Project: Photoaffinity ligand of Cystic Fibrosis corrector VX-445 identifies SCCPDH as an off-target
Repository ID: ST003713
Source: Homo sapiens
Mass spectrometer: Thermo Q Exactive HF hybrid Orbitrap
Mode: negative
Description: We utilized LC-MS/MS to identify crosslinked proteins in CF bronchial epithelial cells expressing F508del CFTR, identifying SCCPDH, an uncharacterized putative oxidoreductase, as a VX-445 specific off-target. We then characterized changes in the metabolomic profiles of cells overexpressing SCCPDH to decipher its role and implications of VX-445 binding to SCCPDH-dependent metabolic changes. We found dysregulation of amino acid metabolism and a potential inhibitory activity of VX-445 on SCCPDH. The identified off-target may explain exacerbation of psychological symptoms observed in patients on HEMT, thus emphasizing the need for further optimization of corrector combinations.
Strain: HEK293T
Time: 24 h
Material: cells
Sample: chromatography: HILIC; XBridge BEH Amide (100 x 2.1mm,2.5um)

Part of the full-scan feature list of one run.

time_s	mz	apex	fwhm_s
1143	90.010	5.8e4	2
1143	136.862	3.4e4	664
1144	116.928	6.8e4	17
1144	106.041	5.7e4	6
1144	191.019	6.1e4	25
1145	78.959	8.1e4	8
1145	106.041	6.8e4	11
1146	146.965	8.3e4	3
1146	96.970	2.2e5	9
1146	78.959	7.8e4	2
1147	107.025	6.0e4	3
1147	190.928	5.7e4	52
1148	134.047	7.0e4	31
1149	96.970	2.2e5	2
1149	78.959	7.9e4	5
1150	146.965	8.7e4	3
1151	107.025	6.0e4	5
1152	132.867	1.0e5	3
1155	89.024	2.0e5	5
1155	132.867	1.1e5	6
1156	146.965	8.8e4	4
1157	109.040	4.6e4	13
1157	96.970	2.2e5	9
1157	106.041	6.9e4	3
1158	89.024	1.8e5	5
1158	132.867	1.1e5	3
1158	104.025	4.8e4	19
1159	96.970	2.1e5	2
1159	174.956	1.6e5	1
1160	78.959	8.1e4	4
1160	146.965	8.6e4	4
1161	90.010	6.3e4	15
1161	116.928	6.5e4	11
1162	132.867	9.3e4	1
1162	95.025	3.7e4	10
1162	112.985	2.6e5	13
1162	107.025	6.1e4	12
1163	146.965	8.6e4	3
1163	146.965	8.6e4	3
1165	174.956	1.7e5	3
